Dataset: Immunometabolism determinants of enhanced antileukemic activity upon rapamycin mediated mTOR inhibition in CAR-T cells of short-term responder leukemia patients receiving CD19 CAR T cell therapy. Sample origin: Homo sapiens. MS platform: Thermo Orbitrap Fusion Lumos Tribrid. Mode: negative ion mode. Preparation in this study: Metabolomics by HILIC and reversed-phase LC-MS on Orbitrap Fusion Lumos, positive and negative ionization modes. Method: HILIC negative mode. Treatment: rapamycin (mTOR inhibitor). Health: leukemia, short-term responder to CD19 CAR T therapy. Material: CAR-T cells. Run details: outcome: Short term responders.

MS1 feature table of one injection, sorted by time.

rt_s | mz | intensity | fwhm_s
652 | 233.074 | 4.9e5 | 5
652 | 368.091 | 3.2e5 | 4
652 | 346.109 | 2.9e5 | 4
652 | 324.127 | 2.4e5 | 4
652 | 739.198 | 1.3e5 | 4
652 | 209.029 | 1.1e5 | 4
652 | 250.996 | 1.1e5 | 4
652 | 261.053 | 1.0e5 | 3
652 | 149.064 | 9.3e4 | 4
652 | 542.152 | 8.9e4 | 4
652 | 229.048 | 8.9e4 | 4
652 | 99.009 | 8.6e4 | 4
652 | 133.060 | 8.3e4 | 4
652 | 564.134 | 7.4e4 | 4
652 | 717.215 | 6.5e4 | 4
652 | 231.011 | 6.3e4 | 5
652 | 363.087 | 5.3e4 | 4
652 | 114.920 | 5.0e4 | 5
652 | 419.667 | 4.7e4 | 5
652 | 427.053 | 4.6e4 | 3
653 | 236.048 | 3.6e5 | 4
653 | 172.049 | 2.9e5 | 5
653 | 116.929 | 2.1e5 | 9
653 | 287.046 | 1.7e5 | 4
653 | 105.074 | 1.6e5 | 4
653 | 291.079 | 1.0e5 | 3
653 | 385.069 | 1.0e5 | 4
653 | 761.180 | 7.7e4 | 4
653 | 402.033 | 5.4e4 | 5
653 | 85.004 | 3.0e5 | 3
653 | 451.098 | 2.3e5 | 5
653 | 533.101 | 1.1e5 | 5
653 | 194.906 | 9.8e4 | 5
653 | 254.052 | 8.6e4 | 5
653 | 271.030 | 4.5e4 | 5
653 | 241.040 | 4.3e4 | 6
653 | 309.171 | 4.2e4 | 11
654 | 87.009 | 2.0e5 | 3
654 | 96.976 | 1.5e5 | 5
654 | 98.972 | 1.3e5 | 12
654 | 264.066 | 7.2e4 | 3
654 | 208.935 | 6.6e4 | 3
654 | 210.931 | 4.5e4 | 3
655 | 119.017 | 4.9e5 | 8
655 | 172.958 | 3.2e5 | 3
655 | 381.125 | 2.2e5 | 4
655 | 232.925 | 2.1e5 | 2
655 | 295.050 | 1.5e5 | 2
655 | 515.137 | 1.4e5 | 2
655 | 196.994 | 9.7e4 | 3
655 | 693.213 | 5.7e4 | 2
655 | 483.101 | 2.5e5 | 3
655 | 403.140 | 7.0e4 | 8
655 | 377.100 | 6.8e4 | 7
655 | 671.232 | 6.6e4 | 7
655 | 256.236 | 6.3e4 | 19
655 | 136.006 | 4.8e4 | 4
656 | 99.045 | 4.8e4 | 10
656 | 161.046 | 4.7e5 | 5
656 | 122.048 | 4.2e5 | 4
656 | 757.253 | 2.4e5 | 6
656 | 321.090 | 1.7e5 | 9
656 | 290.003 | 1.3e5 | 4
656 | 99.009 | 1.3e5 | 6
656 | 178.295 | 4.5e4 | 5
657 | 243.010 | 9.8e4 | 88
657 | 136.007 | 9.3e4 | 5
657 | 513.146 | 8.5e4 | 5
657 | 193.065 | 6.2e4 | 2
657 | 114.921 | 5.9e4 | 7
658 | 156.912 | 4.2e5 | 16
658 | 75.009 | 2.8e5 | 5
658 | 195.045 | 2.7e5 | 4
658 | 131.035 | 2.2e5 | 7
658 | 79.955 | 1.6e5 | 5
658 | 241.064 | 1.4e5 | 5
658 | 233.216 | 1.3e5 | 5
658 | 239.072 | 1.1e5 | 7
658 | 235.023 | 1.0e5 | 7
658 | 111.009 | 8.5e4 | 5
658 | 335.068 | 8.3e4 | 5
658 | 93.973 | 7.5e4 | 5
658 | 103.004 | 7.5e4 | 5
658 | 240.083 | 7.0e4 | 5
658 | 215.093 | 5.9e4 | 6
658 | 337.017 | 5.6e4 | 3
658 | 81.953 | 5.0e4 | 4
658 | 106.981 | 4.3e4 | 5
658 | 171.066 | 2.5e5 | 5
658 | 735.272 | 2.5e5 | 5
658 | 466.072 | 1.8e5 | 5
658 | 239.081 | 1.7e5 | 3
658 | 406.051 | 1.5e5 | 5
658 | 245.984 | 1.3e5 | 6
658 | 232.976 | 1.1e5 | 8
658 | 127.076 | 8.9e4 | 5
658 | 159.066 | 7.2e4 | 8
658 | 237.594 | 7.1e4 | 4
658 | 758.256 | 7.0e4 | 6
658 | 305.079 | 6.4e4 | 9
